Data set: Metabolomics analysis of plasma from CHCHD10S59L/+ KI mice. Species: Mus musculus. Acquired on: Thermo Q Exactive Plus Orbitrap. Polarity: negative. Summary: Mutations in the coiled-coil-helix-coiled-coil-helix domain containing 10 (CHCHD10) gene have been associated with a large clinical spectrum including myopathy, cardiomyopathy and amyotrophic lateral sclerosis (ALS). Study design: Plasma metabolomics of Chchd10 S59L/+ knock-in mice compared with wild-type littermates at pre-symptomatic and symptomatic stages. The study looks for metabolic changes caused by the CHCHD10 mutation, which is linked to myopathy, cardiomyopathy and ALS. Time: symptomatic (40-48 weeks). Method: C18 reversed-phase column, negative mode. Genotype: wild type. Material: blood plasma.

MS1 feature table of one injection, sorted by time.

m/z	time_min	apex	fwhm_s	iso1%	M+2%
393.008	1.39	5.2e5	3	-	-
373.009	1.39	3.6e5	19	-	-
674.041	1.40	3.7e5	8	-	-
135.970	1.40	3.4e5	9	-	-
353.996	1.40	1.7e5	3	-	-
112.011	1.41	6.7e5	6	-	-
173.008	1.41	1.1e6	6	-	-
290.956	1.41	5.5e5	3	-	-
483.111	1.41	4.2e5	5	-	-
608.091	1.41	1.9e5	2	-	-
662.100	1.41	2.7e5	10	-	-
607.161	1.41	2.1e5	2	-	-
217.016	1.41	2.0e5	6	-	-
68.994	1.42	6.6e5	17	-	-
290.946	1.42	7.0e5	8	-	-
85.028	1.42	3.5e5	6	-	-
415.964	1.42	1.8e5	4	-	-
225.061	1.43	2.6e5	7	-	-
135.030	1.43	2.4e5	5	-	-
133.049	1.43	2.0e5	2	-	-
129.018	1.43	7.8e5	7	-	-
691.059	1.43	6.2e5	6	-	-
646.090	1.43	5.1e5	8	-	-
247.057	1.44	1.9e5	12	-	-
581.088	1.44	1.7e5	4	-	-
291.214	1.44	3.8e5	4	-	-
538.084	1.45	3.1e5	3	-	-
505.093	1.45	2.4e5	6	-	-
71.012	1.46	6.7e5	9	-	-
351.057	1.46	3.1e5	9	-	-
341.002	1.46	2.9e5	3	-	-
88.038	1.46	2.1e5	1	-	-
58.302	1.46	1.9e5	7	-	-
191.088	1.46	1.6e5	4	-	-
447.959	1.46	4.0e5	5	-	-
131.034	1.46	3.0e5	6	-	-
692.006	1.46	2.5e5	9	-	-
184.954	1.47	7.8e5	7	-	-
289.937	1.47	3.0e5	7	-	-
283.995	1.47	1.8e5	28	-	-
329.030	1.47	3.3e5	14	-	-
290.956	1.47	1.7e5	5	-	-
647.085	1.48	7.3e5	10	-	-
347.060	1.48	5.5e5	5	18	-
630.993	1.48	2.6e5	8	-	-
714.009	1.48	2.1e5	16	-	-
348.007	1.48	1.9e5	11	-	-
333.004	1.48	3.3e5	12	-	-
314.070	1.48	2.1e5	10	-	-
145.036	1.48	2.0e5	2	-	-
458.110	1.49	5.7e5	5	20	-
98.955	1.50	2.4e5	2	-	-
158.900	1.50	1.9e5	7	-	-
175.072	1.50	6.0e5	25	-	-
87.044	1.50	3.0e5	4	-	-
648.088	1.50	2.9e5	6	-	-
401.954	1.50	1.8e5	9	-	-
699.003	1.50	1.8e5	5	-	-
351.998	1.51	8.8e5	25	-	-
68.994	1.51	6.4e5	3	-	-
353.859	1.51	1.9e5	3	-	-
649.085	1.51	5.3e5	8	-	-
701.996	1.51	1.8e5	8	-	-
315.885	1.51	1.6e5	5	-	-
357.997	1.52	4.0e5	7	-	-
279.909	1.52	2.1e5	4	-	-
144.923	1.52	9.8e5	8	-	-
374.979	1.52	1.7e5	5	-	-
393.013	1.53	1.6e5	2	-	-
101.023	1.53	7.1e5	9	-	-
698.000	1.53	5.1e5	6	-	-
118.926	1.53	4.4e5	11	-	-
111.019	1.53	3.1e5	15	-	-
78.958	1.53	2.5e5	13	-	-
379.972	1.53	1.9e5	9	-	-
231.062	1.54	2.5e5	11	-	-
310.097	1.54	2.1e5	5	-	-
699.997	1.54	2.7e5	7	51	-
191.842	1.54	6.0e5	6	-	-
193.839	1.55	7.8e5	5	6	42
172.829	1.57	1.0e6	8	11	43
244.940	1.57	1.9e5	7	-	-
99.925	1.57	6.8e5	2	-	-
218.817	1.57	5.1e5	6	-	-
176.825	1.57	2.0e5	3	-	-
114.933	1.58	7.2e5	12	-	-
411.983	1.58	2.2e5	11	-	-
255.060	1.58	1.7e5	12	-	-
229.047	1.58	9.2e5	8	-	-
352.014	1.59	2.3e5	17	-	-
460.923	1.60	7.6e5	9	21	-
118.926	1.60	4.0e5	1	-	-
199.072	1.60	3.0e5	7	-	-
381.006	1.60	2.6e5	14	-	-
191.056	1.60	2.0e5	4	-	-
279.767	1.60	1.6e5	5	-	-
133.050	1.61	1.9e5	9	-	-
311.884	1.61	1.9e5	3	-	-
115.003	1.61	6.9e5	5	7	-
157.061	1.61	3.3e5	23	-	-
313.881	1.61	1.6e5	2	-	-
323.029	1.62	5.2e5	11	-	-
118.926	1.62	4.3e5	3	-	-
354.013	1.62	2.2e5	18	-	-
351.016	1.62	1.9e5	17	-	-
272.958	1.62	4.5e5	6	-	-
220.814	1.62	4.0e5	7	-	-
130.039	1.62	1.8e5	5	-	-
185.993	1.62	1.6e5	5	-	-
292.872	1.63	7.0e5	4	6	12
130.050	1.63	1.7e5	5	-	-
75.007	1.63	1.0e6	450	-	-
219.077	1.63	3.4e5	4	17	-
367.011	1.64	1.1e6	23	-	-
368.010	1.64	8.3e5	26	-	-
321.967	1.64	2.1e5	16	-	-
196.028	1.64	1.7e5	9	-	-
99.924	1.64	5.1e5	2	-	-
196.022	1.64	2.3e5	5	-	-
358.047	1.65	3.3e5	4	14	-
348.018	1.65	2.8e5	3	-	-
227.960	1.65	7.1e5	5	-	-
254.982	1.66	5.1e5	8	9	-
153.868	1.66	4.0e5	6	-	-
99.007	1.66	3.7e5	6	-	-
155.865	1.66	2.9e5	5	-	-
292.926	1.66	2.1e5	3	-	-
216.944	1.66	3.9e5	3	-	-
251.913	1.66	1.8e5	5	-	-
73.028	1.67	6.6e5	4	-	-
130.086	1.67	6.2e5	4	11	-
99.924	1.67	5.1e5	2	-	-
275.010	1.67	4.6e5	6	-	-
321.016	1.67	1.6e5	5	-	-
371.001	1.67	5.5e5	21	-	-
261.942	1.67	4.6e5	5	-	-
290.929	1.67	2.1e5	4	-	-
277.861	1.68	7.0e5	5	-	-
279.858	1.68	6.8e5	5	5	39
243.881	1.68	3.5e5	5	-	-
78.958	1.68	2.1e5	51	-	-
193.815	1.69	3.8e5	14	-	-
233.947	1.69	2.4e5	18	-	-
123.901	1.70	2.2e5	19	-	-
114.933	1.70	7.7e5	11	-	-
162.838	1.71	5.3e5	19	-	-
160.061	1.71	2.8e5	5	-	-
164.835	1.71	2.0e5	15	-	-
118.926	1.71	3.9e5	2	-	-
255.822	1.72	7.3e5	70	-	-
185.056	1.72	6.6e5	6	-	-
201.802	1.72	7.9e5	19	-	-
160.841	1.72	4.9e5	21	-	-
331.996	1.72	3.3e5	27	-	-
295.005	1.73	1.7e5	24	-	-
257.819	1.73	6.4e5	74	-	-
259.816	1.74	2.7e5	67	-	-
118.926	1.74	3.9e5	3	-	-
159.859	1.75	3.5e5	13	-	-
356.007	1.75	3.1e5	16	-	-
215.886	1.75	2.9e5	13	-	-
163.846	1.76	3.4e5	13	-	-
157.862	1.76	5.3e5	14	-	-
235.072	1.76	2.5e5	4	15	-
122.893	1.78	6.5e5	14	-	-
178.017	1.78	5.5e5	9	-	-
125.872	1.78	2.3e5	13	-	-
307.178	1.78	1.7e5	3	-	-
356.112	1.78	2.7e5	6	16	-
179.841	1.78	1.8e5	25	-	-
188.056	1.79	4.2e5	5	-	-
90.932	1.79	2.2e5	136	-	-
290.089	1.79	2.6e5	7	-	-
362.051	1.80	7.4e5	9	-	-
118.926	1.80	3.7e5	1	-	-
261.851	1.80	3.7e5	15	-	-
161.849	1.80	3.2e5	13	-	-
163.941	1.80	2.4e5	14	-	-
160.892	1.80	1.9e5	219	-	-
143.034	1.80	2.6e5	8	-	-
114.933	1.81	6.6e5	6	-	-
225.897	1.82	7.7e5	14	-	-
215.868	1.82	5.0e5	11	-	-
209.833	1.83	5.3e5	12	-	-
227.894	1.83	2.7e5	13	-	-
197.902	1.83	3.9e5	14	-	-
219.845	1.83	2.1e5	16	-	-
118.926	1.84	3.7e5	1	-	-
177.844	1.84	1.7e5	30	-	-
352.854	1.84	5.2e5	13	-	-
217.865	1.84	3.5e5	11	-	-
147.029	1.86	2.1e5	7	-	-
124.890	1.86	2.1e5	13	-	-
99.925	1.86	4.5e5	5	-	-
118.926	1.86	3.8e5	1	-	-
342.120	1.86	3.5e5	6	-	-
289.068	1.87	2.5e5	4	16	-
118.926	1.88	3.8e5	3	-	-
279.039	1.88	2.6e5	4	-	-
224.023	1.91	2.8e5	10	-	-
231.899	1.91	4.2e5	5	-	-
237.934	1.92	9.5e5	5	5	-
114.933	1.92	6.8e5	22	-	-
225.909	1.92	2.7e5	5	-	-
248.966	1.92	2.3e5	5	19	-
263.882	1.92	2.1e5	6	-	-
364.890	1.92	2.2e5	5	-	-
59.012	1.93	3.5e5	3	-	-
273.888	1.93	2.3e5	4	-	-
245.967	1.93	2.3e5	5	-	-
185.962	1.93	1.8e5	5	-	-
245.983	1.93	2.9e5	3	-	-
229.069	1.93	2.0e5	3	-	-
87.007	1.94	4.8e5	28	-	-
232.998	1.94	3.3e5	5	12	-
222.989	1.94	2.3e5	5	-	-
297.945	1.94	2.0e5	5	-	-
171.027	1.94	4.9e5	5	-	-
239.931	1.94	3.5e5	5	-	-
265.879	1.94	2.3e5	5	-	-
202.965	1.94	2.0e5	4	-	-
99.924	1.95	4.9e5	5	-	-
118.926	1.95	4.0e5	2	-	-
162.893	1.95	2.6e5	204	-	-
124.990	1.95	2.1e5	8	-	-
118.926	1.97	3.5e5	2	-	-
61.987	2.01	2.7e5	4	-	-
118.926	2.02	3.8e5	2	-	-
235.072	2.02	1.8e5	7	16	-
125.872	2.02	1.8e5	16	-	-
611.146	2.03	6.2e5	6	-	-
99.924	2.03	4.7e5	1	-	-
98.963	2.03	3.6e5	15	-	-
99.924	2.05	4.1e5	2	-	-
130.050	2.06	5.2e5	6	8	-
118.926	2.06	3.4e5	4	-	-
237.934	2.06	3.1e5	5	-	-
253.919	2.07	6.7e5	4	-	-
73.028	2.07	5.7e5	5	-	-
221.066	2.09	2.6e5	6	-	-
99.924	2.09	4.7e5	2	-	-
118.926	2.09	3.7e5	1	-	-
118.926	2.12	3.3e5	2	-	-
99.924	2.12	4.1e5	1	-	-
253.093	2.13	1.8e5	4	-	-
169.882	2.16	1.9e5	45	-	-
231.854	2.16	1.8e5	47	-	-
99.924	2.17	4.5e5	3	-	-
347.040	2.17	2.7e5	10	16	-
219.077	2.17	6.5e5	4	14	-
118.926	2.18	3.7e5	4	-	-
97.958	2.19	4.4e5	18	-	-
99.924	2.19	4.1e5	2	-	-
251.864	2.22	2.8e5	3	-	-
253.861	2.23	2.6e5	4	-	-
291.865	2.24	2.6e5	47	-	-
118.926	2.25	3.4e5	2	-	-
114.933	2.27	6.0e5	2	-	-
96.984	2.27	1.7e5	5	-	-
99.924	2.29	4.7e5	3	-	-
79.956	2.29	1.7e5	3	-	-
229.902	2.30	3.0e5	7	-	-
222.989	2.30	1.7e5	9	-	-
114.933	2.31	6.2e5	17	-	-
118.926	2.32	3.1e5	2	-	-
247.963	2.32	3.0e5	7	-	-
227.905	2.33	4.6e5	8	-	-
164.947	2.33	2.9e5	21	-	-
87.007	2.34	4.5e5	417	-	-
253.919	2.34	4.2e5	7	-	-
61.987	2.34	3.1e5	15	-	-
96.949	2.35	3.0e5	3	-	-
97.958	2.35	5.5e5	36	-	-
99.924	2.36	4.5e5	5	-	-
118.926	2.36	3.3e5	2	-	-
99.924	2.40	4.1e5	2	-	-
183.876	2.40	3.7e5	48	-	-
118.926	2.40	3.0e5	2	-	-
247.839	2.40	6.1e5	39	-	-
98.963	2.42	5.9e5	47	-	-
196.885	2.42	3.9e5	49	-	-
309.870	2.42	1.6e5	48	-	-
237.888	2.45	2.0e5	44	17	109
213.887	2.46	7.0e5	57	-	-
145.050	2.47	3.8e5	4	-	-
205.071	2.47	3.2e5	5	9	-
118.926	2.47	3.0e5	2	-	-
239.903	2.49	4.1e5	414	-	-
118.926	2.49	3.1e5	8	-	-
358.811	2.49	2.5e5	54	-	-
202.108	2.50	2.3e5	12	-	-
164.947	2.50	2.9e5	29	-	-
159.029	2.51	1.8e5	16	-	-
226.918	2.52	2.4e5	52	-	-
292.141	2.54	7.6e5	13	-	-
130.086	2.54	5.4e5	12	7	-
99.924	2.54	4.8e5	6	-	-
390.108	2.54	2.5e5	10	14	-
180.912	2.54	2.7e5	52	-	-
216.909	2.54	2.3e5	33	-	-
260.024	2.54	2.3e5	8	14	-
273.073	2.58	3.2e5	5	13	-
96.949	2.58	3.3e5	5	-	-
227.067	2.58	5.2e5	5	11	-
99.924	2.58	4.8e5	3	-	-
204.892	2.58	3.0e5	48	-	-
61.987	2.60	2.8e5	10	-	-
114.933	2.62	5.4e5	11	-	-
99.924	2.64	4.5e5	6	-	-
118.926	2.65	3.0e5	2	-	-
61.987	2.69	2.8e5	5	-	-
173.045	2.73	3.2e5	5	10	-
118.926	2.74	3.1e5	6	-	-
115.039	2.75	3.5e5	7	-	-
96.949	2.76	2.5e5	2	-	-
99.924	2.77	4.6e5	4	-	-
115.039	2.77	3.4e5	6	8	-
96.949	2.80	1.8e5	3	-	-
61.987	2.81	2.4e5	5	-	-
173.008	2.82	6.0e5	11	-	-
61.987	2.82	2.5e5	2	-	-
147.065	2.84	4.2e5	4	10	-
119.034	2.84	3.4e5	8	-	-
118.926	2.85	2.8e5	2	-	-
103.039	2.86	4.3e5	17	-	-
129.018	2.86	3.1e5	15	-	-
145.050	2.87	3.9e5	7	-	-
99.924	2.87	4.4e5	7	-	-
61.987	2.87	2.6e5	4	-	-
118.926	2.89	2.9e5	4	-	-
188.002	2.92	3.0e5	6	-	-
99.924	2.95	4.7e5	4	-	-
119.034	2.95	3.3e5	15	-	-
131.034	2.95	1.0e6	5	-	-
118.926	2.95	2.7e5	2	-	-
61.987	2.96	2.6e5	2	-	-
118.926	2.99	2.8e5	1	-	-
61.987	3.00	2.5e5	3	-	-
98.963	3.02	2.1e5	9	-	-
205.071	3.03	2.7e5	5	13	-
118.926	3.03	2.9e5	2	-	-
99.925	3.04	4.5e5	10	-	-
267.074	3.07	2.2e5	5	11	-
118.926	3.10	2.7e5	3	-	-
61.987	3.10	2.4e5	9	-	-
118.926	3.14	2.5e5	2	-	-
118.926	3.16	2.8e5	1	-	-
103.039	3.19	3.4e5	149	-	-
118.926	3.22	2.7e5	2	-	-
119.034	3.24	3.3e5	16	-	-
118.926	3.27	2.6e5	4	-	-
196.910	3.30	1.7e5	9	-	-
118.926	3.33	2.6e5	3	-	-
118.926	3.36	2.4e5	1	-	-
147.044	3.36	1.8e5	2	-	-
145.050	3.38	2.8e5	1	-	-
99.925	3.38	5.7e5	18	-	-
299.936	3.38	2.1e5	4	-	-
355.000	3.38	2.0e5	6	-	-
308.995	3.39	8.1e5	6	9	-
318.010	3.39	1.9e5	6	14	-
428.068	3.39	1.9e5	4	22	-
134.894	3.39	7.8e5	11	-	-
145.050	3.39	2.8e5	26	-	-
61.987	3.39	2.4e5	15	-	-
294.030	3.39	2.3e5	6	11	-
147.044	3.39	2.0e5	4	-	-
297.939	3.39	1.9e5	4	-	-
205.061	3.39	1.8e5	5	14	-
288.937	3.39	1.7e5	4	-	-
232.059	3.40	4.3e5	6	12	-
118.926	3.40	2.6e5	3	-	-
324.914	3.40	2.6e5	4	14	105
113.925	3.42	2.3e5	20	-	-
370.128	3.42	2.5e5	6	16	-
118.926	3.44	2.8e5	3	-	-
147.065	3.44	4.0e5	5	-	-
118.926	3.47	2.6e5	1	-	-
118.926	3.53	2.5e5	3	-	-
61.987	3.53	2.4e5	3	-	-
118.926	3.55	2.3e5	1	-	-
118.926	3.57	2.6e5	4	-	-
118.926	3.66	2.4e5	3	-	-
99.925	3.71	4.3e5	12	-	-
179.936	3.74	2.5e5	361	-	-
118.926	3.77	2.6e5	6	-	-
414.097	3.78	3.7e5	5	19	31
118.926	3.79	2.4e5	1	-	-
188.092	3.79	2.2e5	6	-	-
99.925	3.81	4.0e5	2	-	-
245.114	3.81	3.3e5	6	13	-
205.936	3.81	2.1e5	282	-	-
118.926	3.82	2.2e5	2	-	-
113.023	3.86	3.1e5	5	-	-
118.926	3.86	2.4e5	2	-	-
118.926	3.87	2.4e5	3	-	-
113.023	3.88	3.0e5	11	-	-
99.925	3.90	4.5e5	9	-	-
117.055	3.94	3.6e5	6	9	-
118.926	3.95	2.4e5	4	-	-
